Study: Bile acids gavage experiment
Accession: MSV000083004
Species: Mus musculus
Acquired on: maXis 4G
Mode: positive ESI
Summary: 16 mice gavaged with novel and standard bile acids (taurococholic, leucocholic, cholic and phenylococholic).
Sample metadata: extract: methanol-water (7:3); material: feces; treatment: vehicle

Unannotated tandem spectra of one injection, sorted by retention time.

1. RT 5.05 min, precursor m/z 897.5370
373.272  999
355.261  780
379.295  232
374.275  187
356.266  181
371.253  112
380.300  82
337.251  81
361.281  80
391.282  64
353.239  55
389.266  43
362.285  35
177.055  34
392.280  33

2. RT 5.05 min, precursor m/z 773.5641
379.293  999
361.281  495
380.299  134
177.056  127
362.287  95
355.266  57
373.270  54
439.181  38
345.259  33
344.259  32
313.097  31

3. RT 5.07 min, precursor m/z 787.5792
379.292  999
361.283  519
380.296  210
362.284  91
381.297  36

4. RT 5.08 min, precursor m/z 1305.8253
373.271  999
374.275  226
391.281  172
897.541  138
355.264  132
799.566  126
800.576  90
898.542  83
899.552  68
392.282  50
818.582  45
491.306  35
489.315  32
229.155  32
389.267  32
356.257  31

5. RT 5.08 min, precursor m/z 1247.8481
431.274  999
432.277  244
837.552  203
839.557  195
373.267  141
429.257  121
838.562  104
379.291  92
430.273  75
839.415  67
391.282  64
426.314  64
840.577  53
374.282  51
841.561  48
837.473  47
375.281  45
264.150  44
383.333  42
392.290  36
685.302  36
427.317  35
1147.061  35
117.064  34
431.179  34
387.134  33
395.212  33
799.554  33
380.296  32
841.630  32
1048.025  32
447.278  31
677.253  30

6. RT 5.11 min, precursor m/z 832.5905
389.266  999
353.248  606
373.273  495
390.273  325
355.263  320
424.302  281
371.257  257
379.298  253
354.243  190
429.255  183
391.288  158
372.262  120
356.263  92
425.284  88
271.125  87
426.177  84
285.110  82
271.164  73
203.118  68
145.048  67
409.213  66
353.208  65
389.187  65
243.132  64
425.233  64
628.733  64
351.226  63
263.139  60
425.323  60
499.318  59
335.243  58
291.177  57
274.189  56
217.082  55
425.123  54
355.220  54

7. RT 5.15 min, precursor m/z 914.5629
373.273  999
408.308  402
355.263  313
409.310  186
374.277  183
391.283  145
506.277  112
356.265  96
506.340  85
488.344  77
504.246  62
413.267  61
431.268  61
424.301  60
888.525  56
426.307  54
375.281  47
371.253  41
513.280  41
834.480  38
244.125  37
392.295  37
871.496  35
389.266  35
335.242  34
508.347  33
835.466  32
182.077  32
427.327  31
473.322  31
507.276  30

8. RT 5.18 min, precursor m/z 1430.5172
817.582  999
818.585  523
819.587  168
391.283  98
820.597  34
373.271  32

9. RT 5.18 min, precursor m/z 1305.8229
373.273  999
391.282  500
374.273  270
355.265  189
392.284  147
817.577  142
799.572  140
897.551  129
898.540  97
800.565  89
356.262  88
781.566  83
371.257  65
818.570  59
375.269  54
389.268  50
488.241  50
337.244  42
799.503  40
426.321  34
390.199  33
705.810  33
539.229  32
241.110  31
1168.872  31
432.283  30

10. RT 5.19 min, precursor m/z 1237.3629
817.580  999
426.319  600
839.569  519
391.283  514
818.584  441
840.567  380
373.277  236
431.271  216
392.285  201
819.590  176
427.323  140
841.558  127
374.278  79
820.594  73
833.582  59
834.596  59
356.266  51
841.610  49
355.274  47
181.094  42
354.252  40
432.279  40
430.204  37
800.561  37
819.473  36
389.281  35
434.157  34
405.175  34
429.191  33
404.239  33
815.560  32
425.325  32
424.236  31

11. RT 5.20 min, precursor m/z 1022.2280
391.283  999
373.272  606
817.582  604
392.285  302
818.584  261
355.260  135
374.275  133
819.583  91
393.289  59

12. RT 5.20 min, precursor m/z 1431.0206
817.585  999
818.589  720
819.599  204
391.281  158
373.272  84
815.563  52
392.283  48
818.484  47
1225.881  42
820.592  34
407.198  31

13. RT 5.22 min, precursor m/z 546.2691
466.313  999
305.209  532
123.045  329
467.316  273
407.240  216
277.215  150
306.210  148
85.030  100
144.102  58
147.044  58
468.310  49
163.075  49
355.259  42
408.244  42
151.075  42
159.072  41
445.337  37
255.203  37

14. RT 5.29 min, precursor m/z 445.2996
445.301  999
427.241  184
118.088  120
333.138  119
330.170  109
216.111  104
170.104  96
203.176  93
117.066  84
153.096  84
239.184  83
228.104  82
242.117  82
314.140  79
177.129  77
173.135  76
100.021  75
159.113  73
320.187  73
175.119  72
428.240  72
197.133  69
124.039  66
190.104  64
146.024  63
181.094  63
109.104  62
107.089  61
155.092  61
299.027  61
135.116  60
131.086  59
275.192  59
205.110  58
136.118  57
165.029  57

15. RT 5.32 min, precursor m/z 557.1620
177.054  999
145.028  198
169.048  181
178.057  111
166.085  65
120.081  49
117.033  41
146.032  40
130.051  38
109.029  35
149.061  32

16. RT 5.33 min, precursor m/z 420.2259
295.145  999
166.086  183
130.066  154
180.101  146
296.146  89
131.087  81
147.113  75
159.119  70
167.091  67
145.106  64
131.071  59
249.144  54
242.158  52
297.150  51
161.129  50
149.100  49
222.108  49
295.094  48
185.088  47
83.087  47
123.118  47
185.110  46
269.092  46
213.166  45
173.129  44
294.134  44
188.033  43
121.092  41
136.074  41
297.180  41
97.065  41
235.121  41
167.111  40
221.160  40
243.194  40
207.089  40

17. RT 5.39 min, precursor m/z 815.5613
355.261  999
373.270  709
389.266  323
356.264  261
374.276  194
371.256  147
353.243  114
390.269  97
407.277  71
337.249  66
354.248  49
335.235  43
372.260  40
391.279  40

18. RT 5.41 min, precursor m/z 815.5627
355.260  999
373.271  756
389.266  328
356.264  233
374.276  203
371.256  139
353.247  88
390.269  81
337.249  46
372.262  46
354.250  42
391.277  39
407.278  37
335.236  35

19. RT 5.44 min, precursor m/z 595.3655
180.102  999
205.097  469
188.069  362
181.105  172
238.082  161
344.166  147
303.169  137
593.321  133
210.090  125
162.056  93
165.090  74
208.060  70
228.104  70
345.177  66
189.133  60
116.071  59
181.081  59
337.259  58
304.163  57
253.166  56
469.242  56
206.101  55
225.129  51
319.238  51
305.182  51
164.106  47
197.128  47
227.140  47
541.344  47
194.084  46
278.213  46
225.158  45
385.312  45
468.241  45
280.095  44
187.003  43

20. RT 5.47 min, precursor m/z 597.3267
238.084  999
180.101  540
210.087  487
239.088  232
323.176  207
256.098  181
351.171  126
227.107  106
337.245  102
181.105  98
229.151  88
228.060  87
188.071  84
303.170  82
185.134  81
542.307  79
324.179  76
341.204  76
159.086  72
409.181  70
228.097  66
147.115  65
181.053  65
462.276  64
143.086  61
127.110  57
312.279  54
166.080  54
364.222  53
595.325  53
263.086  52
289.191  52
339.229  52
344.203  52
322.089  51
382.236  51

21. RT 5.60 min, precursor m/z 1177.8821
357.276  999
358.281  279
375.287  179
376.294  40
785.592  40
359.281  33

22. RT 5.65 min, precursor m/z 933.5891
617.328  999
618.333  463
615.314  429
619.339  177
616.320  148
325.149  116
313.147  93
208.061  68
620.328  60
620.356  59
327.168  44
315.167  37
326.166  37
619.277  36

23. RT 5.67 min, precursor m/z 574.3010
494.346  999
333.240  537
495.349  380
123.044  349
85.031  161
435.273  146
334.245  80
305.244  64
494.266  41
144.101  37
193.118  37
125.096  36
109.103  32
572.379  31
351.244  31
359.179  30
496.345  30

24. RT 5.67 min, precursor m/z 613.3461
313.152  999
202.083  738
325.151  540
208.059  397
190.049  313
162.054  306
314.151  174
146.059  123
490.230  77
180.103  75
203.087  61
209.066  56
190.089  56
355.258  53
281.158  44
315.159  41
326.159  41
371.260  39
123.084  33
335.241  31
311.138  30

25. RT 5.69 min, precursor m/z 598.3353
180.101  999
162.054  345
208.059  246
190.049  181
181.104  159
303.168  120
304.171  52
163.057  34
305.182  32

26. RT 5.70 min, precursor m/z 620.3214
230.040  999
202.083  820
313.153  746
315.167  722
540.005  634
325.150  527
477.986  311
314.155  302
620.314  278
618.309  271
327.166  240
231.045  224
316.168  194
203.086  183
558.007  165
617.337  161
413.978  116
326.152  112
475.994  100
541.005  99
455.986  96
289.938  82
478.983  72
411.244  67
191.104  67
187.108  64
357.279  61
457.978  61
519.994  58
328.164  57
204.974  56
484.190  56
217.114  56
413.261  56
332.933  55
477.843  54

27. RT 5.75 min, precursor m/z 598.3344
162.054  999
208.059  561
190.049  435
180.100  363
163.057  126
355.260  112
209.063  107
181.103  95
191.053  73
337.249  43
356.266  40
159.119  39
303.168  39

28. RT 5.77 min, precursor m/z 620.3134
230.039  999
540.008  769
477.986  430
620.316  410
415.962  207
231.045  146
393.973  130
455.979  126
136.075  119
457.976  106
558.998  106
558.021  103
476.018  97
153.090  84
279.227  77
411.245  77
413.984  74
202.082  70
290.923  68
337.247  67
309.918  66
373.957  65
351.961  64
191.050  61
314.195  59
391.978  59
475.978  59
491.277  59
142.940  56
147.043  56
274.932  56
151.119  55
618.302  53
162.056  52
205.151  52
243.932  52

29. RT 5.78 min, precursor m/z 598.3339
162.055  999
208.060  549
190.049  463
355.261  145
180.100  112
163.058  105
209.062  67
146.059  44
191.054  43

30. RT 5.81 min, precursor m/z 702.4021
333.177  999
184.072  646
334.185  160
287.174  121
335.188  117
474.256  111
446.262  92
116.074  89
337.225  77
587.340  64
180.100  45
169.131  43
398.221  43
475.267  43
371.115  36
387.190  36
123.120  35
132.100  35
315.171  34
395.306  34
376.202  33
271.159  32
279.228  32
151.106  31

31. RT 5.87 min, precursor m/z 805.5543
413.264  999
414.267  287
415.276  101
431.273  30

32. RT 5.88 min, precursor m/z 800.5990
413.264  999
391.283  934
373.272  541
392.286  276
374.276  169
355.262  162
414.268  148
309.255  56
408.309  51
393.291  42
356.267  33
431.274  31

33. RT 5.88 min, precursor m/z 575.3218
271.178  999
299.172  407
272.180  172
319.181  130
172.116  118
412.258  91
300.176  85
347.173  83
229.156  77
158.093  64
276.144  56
124.113  53
196.133  52
279.173  51
273.179  51
206.101  51
137.127  50
215.118  47
214.025  46
413.264  45
270.190  42
177.046  42
97.068  41
116.068  40
540.183  38
345.155  36
207.099  35
173.118  34
145.091  34
150.141  34
103.058  33
137.098  33
191.126  33
239.122  33
332.154  33
234.168  32

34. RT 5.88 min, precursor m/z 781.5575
373.271  999
355.261  598
391.282  536
309.256  296
374.275  249
356.265  153
392.285  129
337.250  119
357.275  83
310.259  67
338.255  39
375.278  36

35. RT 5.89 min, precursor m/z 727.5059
337.231  999
335.218  421
337.198  351
339.246  349
338.238  222
413.265  167
338.197  134
333.205  121
341.137  116
335.177  101
334.204  89
336.214  59
373.270  53
309.248  48
355.259  42
285.070  40
413.200  33
339.165  33
177.054  32
340.254  32
357.274  32

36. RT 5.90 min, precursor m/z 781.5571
373.271  999
355.261  705
391.282  471
309.256  340
374.275  268
356.266  174
337.250  131
392.285  122
310.258  87
375.278  41
338.254  39
357.271  31

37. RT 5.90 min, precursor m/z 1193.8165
413.264  999
803.541  495
804.545  268
414.267  262
805.545  78
415.270  45

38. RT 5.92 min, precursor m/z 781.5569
373.271  999
355.262  543
391.280  409
309.256  358
374.275  169
392.283  140
337.247  138
356.263  117
177.060  40
310.258  39
338.258  33
392.241  32
357.268  31
245.149  30
388.208  30

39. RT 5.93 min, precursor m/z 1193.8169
413.261  999
414.268  485
803.540  407
804.535  280
413.210  66
461.211  60
803.464  53
431.258  51
1069.467  51
263.228  48
345.205  48
209.111  47
415.270  46
208.075  46
414.460  45
641.396  45
789.761  41

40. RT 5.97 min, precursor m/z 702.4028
184.074  999
333.179  633
474.258  109
334.184  95
413.259  62
587.344  59
446.261  51
287.178  50
402.231  50
120.084  46
363.207  37
699.367  35
197.122  31
